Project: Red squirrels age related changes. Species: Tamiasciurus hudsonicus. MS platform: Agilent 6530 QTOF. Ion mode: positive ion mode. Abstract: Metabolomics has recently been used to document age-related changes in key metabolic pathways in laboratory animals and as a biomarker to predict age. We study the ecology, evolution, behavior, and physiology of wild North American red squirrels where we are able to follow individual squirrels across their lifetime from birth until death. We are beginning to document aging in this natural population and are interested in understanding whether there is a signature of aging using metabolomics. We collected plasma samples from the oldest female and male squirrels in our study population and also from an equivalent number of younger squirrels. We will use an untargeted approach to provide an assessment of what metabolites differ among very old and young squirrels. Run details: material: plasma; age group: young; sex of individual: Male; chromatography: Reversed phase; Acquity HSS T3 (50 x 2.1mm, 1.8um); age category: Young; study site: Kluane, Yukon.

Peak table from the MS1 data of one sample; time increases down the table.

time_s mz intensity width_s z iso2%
1341 476.277 9.5e3 3 - -
1341 275.635 7.8e3 8 - -
1341 277.632 7.6e3 7 - -
1341 417.754 5.9e3 3 - -
1341 796.971 5.2e3 3 2 -
1341 528.821 5.1e3 7 - -
1341 699.363 3.6e3 3 - -
1341 997.623 3.5e3 3 - -
1341 507.317 3.4e3 4 - -
1341 468.351 3.1e3 3 - -
1341 549.323 8.7e3 5 - -
1341 790.992 4.7e3 3 2 -
1341 549.808 4.6e3 3 2 -
1341 301.215 3.1e3 3 1 -
1341 800.985 2.9e3 3 2 -
1341 795.971 2.4e3 3 2 -
1342 307.195 1.3e4 5 1 -
1342 526.300 7.7e3 9 - -
1342 300.640 3.6e3 4 2 -
1342 302.144 2.8e3 4 - -
1342 182.982 2.7e3 6 - -
1342 329.177 1.4e4 4 1 -
1342 341.266 1.2e4 3 - -
1342 368.425 6.1e3 7 1 -
1342 565.328 5.6e3 4 2 -
1342 349.269 4.7e3 3 - -
1342 586.310 4.0e3 4 - -
1342 302.640 3.3e3 4 - -
1342 351.251 2.7e3 4 - -
1343 648.389 5.0e3 3 - -
1343 556.335 4.8e3 3 - -
1343 116.986 4.0e3 5 - -
1343 462.299 3.3e3 4 - -
1343 587.313 2.5e3 3 - -
1343 141.960 1.2e4 5 - -
1343 309.240 7.4e3 2 - -
1343 552.323 7.4e3 3 - -
1343 335.256 5.4e3 4 - -
1343 357.242 5.2e3 3 - -
1343 305.245 4.8e3 4 - -
1343 313.641 4.2e3 3 - -
1343 399.304 3.6e3 5 - -
1343 167.013 3.4e3 5 - -
1343 323.252 3.3e3 4 - -
1343 126.986 3.2e3 5 - -
1343 301.220 2.7e3 3 - -
1343 158.999 2.6e3 4 - -
1344 521.337 7.9e3 6 - -
1344 280.263 6.3e3 3 - -
1344 338.164 4.8e3 2 - -
1344 302.241 4.2e3 2 - -
1344 487.359 3.4e3 3 - -
1344 566.325 3.3e3 5 - -
1344 520.827 2.9e3 2 - -
1344 453.336 1.4e4 3 - -
1344 457.367 7.4e3 4 1 -
1344 329.246 6.8e3 3 - -
1344 602.298 4.0e3 2 1 -
1344 274.654 3.1e3 4 - -
1344 424.362 2.5e3 3 - -
1345 533.834 1.3e4 3 - -
1345 344.195 7.8e3 3 - -
1345 607.307 3.7e3 5 1 83
1345 789.493 3.4e3 6 2 -
1345 553.825 3.1e3 5 - -
1345 289.251 2.5e3 3 - -
1345 135.011 2.4e3 3 - -
1345 794.505 9.1e3 3 2 -
1345 288.142 4.4e3 5 - -
1345 796.002 3.9e3 5 - -
1345 272.666 2.9e3 5 - -
1346 805.005 1.4e4 4 2 -
1346 810.987 1.4e4 4 2 -
1346 517.371 1.3e4 4 - -
1346 809.986 6.3e3 4 2 -
1346 549.815 5.8e3 5 - -
1346 548.811 5.5e3 4 - -
1346 625.449 4.0e3 5 1 -
1346 809.487 3.1e3 6 - -
1346 291.640 2.6e3 6 - -
1346 290.640 1.2e4 4 2 -
1347 288.642 9.5e3 6 - -
1347 605.423 8.2e3 4 1 -
1347 281.657 6.3e3 6 - -
1347 529.799 2.9e3 4 - -
1347 520.325 1.2e4 3 - -
1347 290.144 8.6e3 6 - -
1347 534.830 8.5e3 6 - -
1347 560.312 6.6e3 3 - -
1347 606.310 6.1e3 7 - -
1347 520.808 6.0e3 2 - -
1347 649.449 6.0e3 4 - -
1347 617.278 4.4e3 6 - -
1347 781.988 2.8e3 3 - -
1347 791.991 2.4e3 5 2 -
1348 786.513 8.6e3 4 2 -
1348 259.632 5.9e3 3 2 -
1348 970.668 4.5e3 3 1 -
1348 737.502 3.1e3 3 - -
1348 765.489 2.9e3 4 2 -
